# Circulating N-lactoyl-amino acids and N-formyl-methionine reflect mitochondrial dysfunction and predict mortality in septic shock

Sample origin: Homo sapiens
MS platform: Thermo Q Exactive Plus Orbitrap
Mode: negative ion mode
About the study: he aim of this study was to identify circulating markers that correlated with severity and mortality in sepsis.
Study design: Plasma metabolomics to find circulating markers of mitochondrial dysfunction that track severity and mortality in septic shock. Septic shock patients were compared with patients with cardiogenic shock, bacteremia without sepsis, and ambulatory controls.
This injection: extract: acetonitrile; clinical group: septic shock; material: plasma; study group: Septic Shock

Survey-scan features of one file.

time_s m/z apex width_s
551 191.011 6.7e4 33
552 200.987 1.2e5 137
552 343.978 5.1e4 50
552 300.005 3.6e4 47
555 190.036 1.2e5 89
557 191.012 6.6e4 55
559 273.891 4.6e4 64
560 122.025 1.0e5 47
562 112.012 3.7e4 65
564 78.959 4.0e5 346
566 190.931 3.6e4 26
578 156.991 4.6e5 123
581 165.019 4.5e4 402
605 118.970 3.3e4 66
610 91.030 1.5e5 54
616 191.011 2.9e4 33
618 122.025 9.6e4 37
618 118.918 3.7e4 209
618 410.988 2.9e4 217
619 278.001 4.6e4 259
620 282.958 1.5e5 271
631 278.932 4.2e4 210
640 360.935 3.0e4 210
644 122.025 9.2e4 16
648 247.990 5.4e4 246
653 223.020 1.6e5 385
656 156.991 5.1e5 86
656 345.015 5.5e4 247
656 191.011 2.8e4 29
657 380.935 4.2e4 204
659 116.929 7.7e5 171
668 260.976 1.6e5 272
671 122.025 9.6e4 17
672 191.011 3.4e4 24
672 446.965 3.2e4 157
673 298.932 7.9e4 255
679 387.027 4.3e4 252
680 122.025 9.3e4 11
687 191.013 3.7e4 21
688 364.961 6.8e4 284
694 178.973 4.2e5 294
694 216.929 7.3e4 248
694 256.950 4.1e4 235
694 191.011 3.7e4 52
697 194.947 5.7e4 263
705 91.030 1.2e5 12
717 91.030 1.1e5 16
722 174.947 2.5e5 302
722 191.011 4.3e4 38
729 246.950 3.8e4 184
743 156.991 4.9e5 156
746 91.030 1.2e5 21
759 176.936 3.2e4 190
765 191.011 4.8e4 127
765 172.950 3.2e4 19
767 191.013 4.2e4 26
775 116.973 4.1e4 19
779 172.952 2.8e4 17
790 116.972 3.6e4 11
792 91.030 1.1e5 12
796 172.950 3.2e4 53
807 143.916 1.9e5 108
807 273.891 1.5e5 87
807 99.926 9.2e4 104
808 91.030 1.1e5 22
808 234.914 4.6e4 182
808 194.899 3.9e4 12
808 191.013 3.9e4 33
808 194.897 2.8e4 24
812 351.870 3.2e4 62
813 255.881 5.8e4 96
813 284.920 5.4e4 83
816 252.925 7.5e4 185
823 196.910 6.5e4 71
824 270.889 3.9e4 75
825 91.030 1.1e5 9
828 351.859 3.9e4 63
828 197.903 3.0e4 65
833 195.906 7.8e5 78
833 272.884 7.6e5 75
833 117.929 3.4e5 83
833 196.904 2.2e5 69
833 273.883 1.6e5 75
833 350.861 1.4e5 79
833 91.030 1.1e5 7
833 274.881 7.4e4 71
833 135.030 5.6e4 74
833 428.838 2.9e4 69
836 192.911 2.4e5 79
836 116.973 3.4e4 40
837 194.899 3.1e4 33
839 114.934 1.5e5 83
839 118.927 8.7e4 77
841 233.978 6.5e4 191
841 293.946 3.6e4 119
842 232.979 6.4e5 242
842 292.946 2.1e5 185
844 199.007 1.1e5 434
844 234.976 6.1e4 154
845 370.869 5.8e4 125
846 90.010 1.2e5 73
846 467.141 5.4e4 8
846 77.016 4.3e4 467
846 364.889 4.2e4 96
848 293.176 3.6e5 11
848 248.974 1.2e5 32
848 87.020 1.0e5 494
849 141.021 4.0e4 15
850 185.155 3.2e4 11
852 114.936 3.5e4 18
853 265.148 1.2e5 7
853 199.171 6.2e4 9
854 325.185 1.8e5 7
854 311.169 1.6e5 7
854 115.040 1.5e5 521
854 227.202 9.9e4 7
854 241.218 6.3e4 5
854 297.153 4.4e4 7
854 297.244 3.6e4 7
854 271.228 3.0e4 7
854 299.260 2.8e4 5
856 220.971 1.1e5 124
856 339.200 8.9e4 7
856 124.040 8.3e4 517
856 120.057 8.1e4 14
856 143.071 6.4e4 520
856 281.249 6.3e4 7
856 116.026 5.7e4 11
856 222.968 4.9e4 83
856 269.249 4.5e4 7
856 171.103 3.4e4 509
857 283.265 8.1e5 8
857 118.041 1.4e5 18
857 129.056 9.5e4 520
857 130.041 9.3e4 11
857 352.213 8.8e4 8
857 144.057 6.3e4 11
857 132.057 5.1e4 13
857 235.122 4.6e4 7
857 92.975 3.2e4 239
857 221.155 3.1e4 8
858 122.025 1.1e5 180
858 134.047 8.9e4 57
858 142.041 6.7e4 12
858 168.981 6.4e4 83
858 156.057 3.4e4 12
858 292.192 3.2e4 7
860 227.005 5.0e5 153
860 304.928 1.2e5 88
860 184.995 4.0e4 68
861 244.961 1.3e5 86
861 167.983 9.5e4 91
861 234.922 7.1e4 148
861 228.005 4.8e4 88
862 233.924 1.1e5 167
862 285.990 7.4e4 53
862 328.985 4.2e4 43
864 232.925 7.2e5 190
864 174.955 4.0e5 240
864 313.931 1.0e5 243
864 391.289 7.4e4 9
864 136.991 5.2e4 186
864 278.001 4.5e4 43
864 156.005 3.9e4 97
864 351.013 3.6e4 51
864 229.002 3.5e4 137
864 105.047 3.1e4 46
865 174.962 9.1e4 167
865 336.964 4.7e4 66
865 226.951 4.0e4 90
865 214.969 2.8e4 152
867 122.025 9.8e4 7
867 172.951 4.3e4 49
867 189.090 3.3e4 22
869 116.973 6.5e4 20
870 118.918 1.8e5 18
871 246.981 1.4e5 53
873 262.955 6.7e4 59
874 311.169 5.3e4 11
874 164.012 3.6e4 53
874 358.946 2.8e4 37
877 286.974 4.2e4 28
878 196.984 3.2e4 58
879 204.971 1.1e5 62
881 236.953 1.2e5 43
881 116.973 7.1e4 11
882 167.021 9.4e4 24
882 314.929 5.7e4 84
883 248.987 7.5e4 55
885 374.328 6.8e4 10
886 254.961 2.2e5 61
886 257.016 4.5e4 67
887 136.937 3.0e4 75
889 221.031 8.3e4 62
889 172.952 4.3e4 26
890 286.912 2.7e5 105
890 288.909 1.3e5 101
890 155.947 9.3e4 113
890 313.053 9.0e4 43
890 197.994 8.5e4 62
